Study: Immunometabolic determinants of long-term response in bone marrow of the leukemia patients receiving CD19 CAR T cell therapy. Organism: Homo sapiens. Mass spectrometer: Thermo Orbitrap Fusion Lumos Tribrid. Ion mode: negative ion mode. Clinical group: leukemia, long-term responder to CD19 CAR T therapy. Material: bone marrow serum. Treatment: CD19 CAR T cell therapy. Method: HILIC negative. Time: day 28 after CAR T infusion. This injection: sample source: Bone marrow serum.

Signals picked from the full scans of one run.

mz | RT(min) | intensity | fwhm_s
309.1709 | 9.20 | 1.4e5 | 11
337.0643 | 9.20 | 1.3e5 | 3
242.1762 | 9.20 | 1.2e5 | 12
166.9837 | 9.20 | 1.2e5 | 14
269.1231 | 9.20 | 1.1e5 | 4
377.6372 | 9.20 | 9.3e4 | 2
242.0783 | 9.20 | 8.4e4 | 3
96.9696 | 9.21 | 5.5e5 | 16
78.9590 | 9.21 | 3.3e5 | 15
196.9943 | 9.21 | 3.3e5 | 11
236.1054 | 9.21 | 2.0e5 | 12
221.1547 | 9.21 | 1.6e5 | 12
178.9727 | 9.21 | 1.4e5 | 11
256.9610 | 9.21 | 8.0e4 | 4
263.9399 | 9.22 | 9.4e4 | 12
245.9837 | 9.22 | 8.6e4 | 14
317.1103 | 9.22 | 9.9e5 | 2
333.0593 | 9.22 | 8.6e5 | 2
339.0923 | 9.22 | 2.0e5 | 2
216.9222 | 9.22 | 7.7e4 | 3
280.0431 | 9.23 | 8.2e5 | 3
302.0251 | 9.23 | 3.1e5 | 3
201.0517 | 9.23 | 1.4e5 | 3
159.0234 | 9.23 | 9.4e4 | 3
244.1302 | 9.23 | 9.1e4 | 3
255.1075 | 9.24 | 9.1e5 | 3
293.0633 | 9.24 | 2.2e5 | 3
337.1107 | 9.24 | 1.2e5 | 3
189.1245 | 9.24 | 7.1e4 | 4
131.0826 | 9.25 | 1.4e6 | 3
369.1981 | 9.25 | 6.2e5 | 2
114.9330 | 9.25 | 3.7e5 | 3
309.0309 | 9.25 | 1.5e5 | 3
331.0129 | 9.25 | 1.5e5 | 3
347.2162 | 9.25 | 1.5e5 | 2
156.0778 | 9.25 | 1.4e5 | 3
174.1014 | 9.25 | 9.1e4 | 3
271.0813 | 9.25 | 7.8e4 | 3
259.0224 | 9.26 | 2.3e5 | 3
233.0779 | 9.27 | 1.1e6 | 2
227.1014 | 9.27 | 6.4e5 | 2
293.0538 | 9.27 | 5.6e5 | 2
341.1920 | 9.27 | 3.6e5 | 2
313.1859 | 9.27 | 2.4e5 | 2
236.0234 | 9.27 | 2.3e5 | 2
228.0626 | 9.27 | 2.3e5 | 2
241.0861 | 9.27 | 1.1e5 | 2
315.0357 | 9.27 | 9.9e4 | 3
110.0247 | 9.27 | 7.3e4 | 4
320.0625 | 9.28 | 5.3e5 | 2
302.0519 | 9.28 | 5.1e5 | 2
265.0476 | 9.28 | 4.0e5 | 2
240.0514 | 9.28 | 1.1e5 | 2
287.0295 | 9.28 | 9.7e4 | 2
146.0953 | 9.28 | 8.5e4 | 3
488.9893 | 9.28 | 8.2e4 | 2
369.0393 | 9.29 | 6.4e5 | 3
149.0091 | 9.29 | 1.9e5 | 4
115.0036 | 9.29 | 1.9e5 | 15
111.0088 | 9.30 | 5.1e5 | 4
114.0276 | 9.30 | 2.2e5 | 6
194.0387 | 9.30 | 2.0e5 | 4
88.9881 | 9.30 | 1.6e5 | 4
173.0092 | 9.30 | 1.5e5 | 5
158.9391 | 9.30 | 1.4e5 | 14
265.9195 | 9.30 | 1.2e5 | 3
418.0302 | 9.30 | 1.1e5 | 3
330.8421 | 9.30 | 8.5e4 | 4
79.9573 | 9.31 | 5.0e5 | 3
97.9593 | 9.31 | 4.7e5 | 3
196.9316 | 9.31 | 4.1e5 | 2
176.9170 | 9.31 | 3.3e5 | 2
195.9268 | 9.31 | 3.2e5 | 2
252.9149 | 9.31 | 3.1e5 | 3
176.9337 | 9.31 | 1.5e5 | 2
175.9370 | 9.31 | 1.3e5 | 3
113.0213 | 9.32 | 1.8e5 | 4
314.8771 | 9.32 | 1.1e5 | 3
336.8591 | 9.33 | 4.3e5 | 2
246.0732 | 9.33 | 3.4e5 | 3
218.9052 | 9.33 | 2.2e5 | 4
219.0622 | 9.33 | 1.2e5 | 2
209.0302 | 9.33 | 8.7e4 | 6
456.8090 | 9.33 | 8.5e4 | 2
275.0886 | 9.34 | 1.2e6 | 2
189.0518 | 9.34 | 1.1e6 | 3
238.8915 | 9.34 | 2.5e5 | 3
293.0450 | 9.34 | 2.0e5 | 2
283.1049 | 9.34 | 1.7e5 | 3
358.8409 | 9.34 | 1.6e5 | 2
293.0540 | 9.34 | 1.5e5 | 3
178.9632 | 9.34 | 1.1e5 | 8
260.0888 | 9.34 | 8.8e4 | 4
310.0539 | 9.34 | 7.7e4 | 3
132.0302 | 9.35 | 4.6e5 | 5
332.1101 | 9.35 | 4.1e5 | 3
253.0322 | 9.35 | 4.0e5 | 3
75.0087 | 9.35 | 4.0e5 | 343
132.0859 | 9.35 | 3.5e5 | 5
251.0320 | 9.35 | 2.7e5 | 4
